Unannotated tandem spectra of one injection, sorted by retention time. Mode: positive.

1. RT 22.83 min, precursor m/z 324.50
major, over 33% | 263.240 / 281.250 / 282.253
moderate, 8 to 33% | 57.071 / 69.070 / 81.071 / 83.086 / 95.085 / 121.101 / 123.118 / 135.116 / 198.150 / 245.228 / 246.233 / 255.236 / 264.244 / 279.236 / 283.262 / 299.263 / 312.368 / 315.256 / 321.274

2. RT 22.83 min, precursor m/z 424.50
major, over 33% | 389.343 / 403.358 / 405.373 / 407.353 / 413.342 / 415.358
moderate, 8 to 33% | 171.138 / 279.232 / 387.339 / 391.353 / 397.351 / 401.341 / 404.360 / 406.377 / 408.356 / 411.326 / 414.348 / 416.361 / 417.346 / 419.355 / 420.343 / 421.357

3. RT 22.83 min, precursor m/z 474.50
major, over 33% | 415.358 / 433.368 / 434.371 / 469.388
moderate, 8 to 33% | 263.240 / 367.355 / 391.358 / 397.348 / 405.373 / 416.362 / 417.367 / 431.358 / 435.374 / 441.374 / 449.365 / 451.379 / 452.384 / 457.368 / 459.384 / 463.373 / 467.374 / 470.392

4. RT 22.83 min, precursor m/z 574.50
major, over 33% | 279.235 / 281.249 / 299.260 / 317.271 / 549.456 / 551.375 / 557.458 / 559.473 / 561.486 / 563.430
moderate, 8 to 33% | 263.238 / 282.253 / 521.425 / 541.453 / 550.459 / 550.626 / 558.467 / 560.476 / 562.489 / 564.434 / 565.441 / 567.466

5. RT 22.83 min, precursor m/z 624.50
major, over 33% | 355.072 / 575.468 / 591.465 / 593.474 / 605.421 / 606.424 / 607.426 / 608.440 / 609.455 / 610.185 / 613.425 / 615.439 / 617.463
moderate, 8 to 33% | 279.232 / 573.453 / 589.447 / 603.408 / 611.186 / 611.493 / 614.430 / 619.474 / 621.442

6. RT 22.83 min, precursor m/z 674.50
major, over 33% | 607.388 / 663.451 / 664.455
moderate, 8 to 33% | 495.263 / 496.265 / 551.326 / 552.333 / 608.390 / 651.451 / 665.460
minor, up to 8% | 439.201 / 553.333 / 609.392 / 650.443 / 652.455 / 653.474 / 659.530 / 666.456 / 670.515

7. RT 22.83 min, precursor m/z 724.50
major, over 33% | 663.451 / 664.457 / 701.412
moderate, 8 to 33% | 184.073 / 495.270 / 551.325 / 607.384 / 608.401 / 665.465 / 701.576 / 702.405 / 703.416 / 703.562 / 704.443 / 708.506 / 713.547 / 715.537 / 716.541 / 717.476 / 717.521 / 720.566 / 721.502

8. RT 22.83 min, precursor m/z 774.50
major, over 33% | 281.051 / 309.280 / 355.064 / 371.105 / 372.100 / 429.083 / 503.102 / 749.505 / 751.462 / 756.510 / 757.569 / 758.228 / 759.231 / 760.239 / 760.595 / 761.608 / 762.233 / 763.545 / 764.507 / 766.537 / 770.544 / 772.430

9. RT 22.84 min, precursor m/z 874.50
major, over 33% | 872.612
moderate, 8 to 33% | 309.275 / 854.520 / 855.582 / 856.546 / 857.585 / 859.559 / 860.599 / 861.560 / 868.584 / 869.531 / 870.587
minor, up to 8% | 133.085 / 175.116 / 177.109 / 310.273 / 441.347 / 601.529 / 862.551 / 867.544 / 869.495 / 871.096

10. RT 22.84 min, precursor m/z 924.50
major, over 33% | 916.643 / 917.652 / 918.666
moderate, 8 to 33% | 298.982 / 309.272 / 902.526 / 906.285 / 906.625 / 912.545 / 912.604 / 913.401 / 913.561 / 914.628 / 914.697 / 920.562 / 922.015
minor, up to 8% | 177.109 / 283.261 / 310.283 / 333.266

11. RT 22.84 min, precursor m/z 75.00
major, over 33% | 59.048 / 60.043 / 69.044
moderate, 8 to 33% | 51.024 / 53.002 / 53.038 / 55.052 / 57.034 / 58.030 / 61.038 / 65.039 / 67.053 / 70.063 / 72.079
minor, up to 8% | 50.017 / 58.065 / 59.861 / 70.038 / 71.054 / 71.068 / 72.042 / 73.064

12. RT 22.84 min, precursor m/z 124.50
major, over 33% | 59.049 / 60.043 / 65.039 / 72.081 / 73.064 / 77.039 / 79.055 / 91.054 / 93.059 / 106.063 / 107.072 / 108.079 / 109.011 / 120.081 / 122.095
moderate, 8 to 33% | 55.054 / 67.052 / 69.069 / 114.090 / 115.056 / 121.026 / 121.086

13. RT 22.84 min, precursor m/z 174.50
major, over 33% | 135.116 / 158.155
moderate, 8 to 33% | 55.054 / 57.070 / 67.053 / 69.069 / 73.064 / 79.053 / 81.069 / 91.053 / 93.068 / 95.085 / 102.090 / 107.083 / 119.085 / 149.024 / 153.127 / 158.099 / 159.157 / 161.136 / 163.148 / 170.096

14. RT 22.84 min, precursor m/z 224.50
major, over 33% | 55.055 / 67.056 / 69.071 / 79.056 / 81.071 / 83.086 / 93.071 / 95.087 / 107.086 / 119.087 / 121.103 / 133.103 / 135.118 / 137.134 / 149.024 / 155.143 / 161.134 / 163.150 / 189.165 / 205.159 / 207.174
moderate, 8 to 33% | 123.118

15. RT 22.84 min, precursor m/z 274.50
major, over 33% | 149.025 / 263.240
moderate, 8 to 33% | 57.071 / 67.055 / 69.071 / 71.086 / 81.071 / 83.086 / 95.086 / 97.102 / 109.102 / 121.103 / 123.117 / 133.103 / 135.117 / 137.134 / 147.119 / 155.144 / 161.135 / 163.149 / 245.228 / 270.281

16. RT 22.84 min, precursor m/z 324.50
major, over 33% | 263.238 / 281.247 / 282.249
moderate, 8 to 33% | 57.071 / 69.070 / 81.071 / 83.084 / 95.086 / 97.101 / 133.100 / 141.126 / 198.148 / 245.227 / 246.232 / 264.240 / 283.257 / 293.211 / 299.258 / 300.264 / 312.362 / 313.274 / 321.268

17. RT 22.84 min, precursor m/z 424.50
major, over 33% | 389.344 / 403.357 / 405.374 / 406.378 / 407.356 / 413.343 / 415.358
moderate, 8 to 33% | 171.137 / 387.332 / 390.349 / 391.353 / 395.340 / 397.347 / 401.346 / 404.364 / 408.354 / 411.326 / 414.351 / 416.359 / 417.345 / 419.349 / 421.355

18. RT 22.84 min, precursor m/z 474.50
major, over 33% | 415.358 / 416.362 / 433.369 / 434.373 / 469.390
moderate, 8 to 33% | 391.359 / 397.348 / 405.371 / 413.344 / 417.370 / 431.353 / 435.373 / 441.370 / 449.361 / 451.378 / 452.380 / 457.371 / 459.383 / 465.368 / 467.378 / 468.380 / 470.395

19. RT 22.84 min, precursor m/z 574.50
major, over 33% | 281.247 / 299.257 / 317.268
moderate, 8 to 33% | 245.227 / 263.237 / 279.233 / 282.251 / 318.271 / 521.422 / 523.441 / 531.438 / 541.450 / 549.453 / 550.622 / 551.372 / 557.457 / 558.464 / 559.472 / 561.487 / 563.427 / 564.435 / 567.461

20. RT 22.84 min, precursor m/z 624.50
major, over 33% | 279.233 / 355.069 / 573.456 / 575.465 / 591.465 / 593.473 / 605.422 / 606.423 / 607.419 / 608.430 / 609.458 / 610.183 / 613.432 / 615.438 / 619.471
moderate, 8 to 33% | 557.458 / 576.469 / 603.407 / 610.473 / 611.190 / 614.423 / 617.463

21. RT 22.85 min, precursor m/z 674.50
major, over 33% | 607.394 / 663.456 / 664.459
moderate, 8 to 33% | 495.270 / 496.272 / 551.332 / 552.333 / 608.397 / 665.461
minor, up to 8% | 429.095 / 439.208 / 497.273 / 553.332 / 609.404 / 650.451 / 651.460 / 652.475 / 653.462 / 654.490 / 666.457

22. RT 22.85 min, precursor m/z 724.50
major, over 33% | 663.452 / 664.454 / 701.405
moderate, 8 to 33% | 495.264 / 551.327 / 552.328 / 607.396 / 665.458 / 701.546 / 702.412 / 702.540 / 703.404 / 703.570 / 708.509 / 709.531 / 713.436 / 714.427 / 717.482 / 717.577 / 719.453 / 721.515
minor, up to 8% | 711.479

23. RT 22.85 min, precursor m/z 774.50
major, over 33% | 355.074 / 371.105 / 372.105 / 429.084 / 445.122 / 503.109 / 751.523 / 754.557 / 756.577 / 757.568 / 758.203 / 759.228 / 759.531 / 760.222 / 761.227 / 764.570
moderate, 8 to 33% | 297.080 / 750.533 / 758.566 / 765.589 / 766.479 / 768.622

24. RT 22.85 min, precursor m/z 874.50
major, over 33% | 857.548 / 872.635
moderate, 8 to 33% | 309.283 / 604.543 / 850.561 / 851.644 / 853.582 / 856.605 / 859.571 / 869.591 / 870.606 / 871.537
minor, up to 8% | 89.063 / 157.120 / 173.123 / 307.250 / 854.511 / 854.589 / 854.647 / 855.548 / 859.509 / 868.596

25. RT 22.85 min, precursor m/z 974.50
major, over 33% | 958.164 / 958.680 / 959.687 / 960.696 / 961.660 / 963.640 / 969.640 / 970.342 / 970.553
moderate, 8 to 33% | 221.085 / 308.276 / 309.276 / 956.649 / 957.646 / 959.161
minor, up to 8% | 133.098

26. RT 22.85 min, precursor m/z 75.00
major, over 33% | 59.049 / 60.045 / 69.045
moderate, 8 to 33% | 51.021 / 53.002 / 53.038 / 55.055 / 58.065 / 60.081 / 61.039 / 65.039 / 70.066 / 72.081
minor, up to 8% | 50.015 / 54.003 / 56.048 / 58.030 / 59.859 / 67.052 / 68.055 / 72.043 / 73.066

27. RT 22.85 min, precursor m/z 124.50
major, over 33% | 55.055 / 59.050 / 60.046 / 65.040 / 67.053 / 73.066 / 77.039 / 79.055 / 81.071 / 91.055 / 93.059 / 107.074 / 108.082 / 109.011 / 121.088 / 122.097
moderate, 8 to 33% | 72.082 / 103.056 / 106.068 / 109.081 / 114.093 / 121.030

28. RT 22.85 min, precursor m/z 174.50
major, over 33% | 135.117 / 158.155
moderate, 8 to 33% | 55.055 / 57.070 / 67.055 / 69.071 / 73.066 / 79.055 / 81.070 / 83.086 / 91.056 / 93.068 / 95.085 / 102.093 / 107.085 / 149.026 / 153.129 / 158.099 / 159.160 / 163.149 / 170.098 / 172.100

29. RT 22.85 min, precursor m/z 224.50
major, over 33% | 55.055 / 67.055 / 69.070 / 81.071 / 93.070 / 95.085 / 107.086 / 119.086 / 121.101 / 123.118 / 133.102 / 135.117 / 137.135 / 149.024 / 155.145 / 161.133 / 163.149 / 189.165 / 205.160 / 207.175
moderate, 8 to 33% | 79.055 / 105.071

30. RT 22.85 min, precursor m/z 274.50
major, over 33% | 149.024
moderate, 8 to 33% | 55.054 / 57.070 / 67.054 / 69.070 / 71.086 / 81.070 / 83.085 / 95.086 / 97.101 / 109.101 / 121.102 / 123.117 / 133.102 / 135.117 / 147.117 / 150.027 / 155.144 / 245.227 / 263.238 / 264.237 / 270.281

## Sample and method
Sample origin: Homo sapiens
Mass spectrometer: TripleTOF 5600+
This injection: clinical group: NASH with hepatocellular carcinoma; material: serum; method: SWATH positive mode
Dataset: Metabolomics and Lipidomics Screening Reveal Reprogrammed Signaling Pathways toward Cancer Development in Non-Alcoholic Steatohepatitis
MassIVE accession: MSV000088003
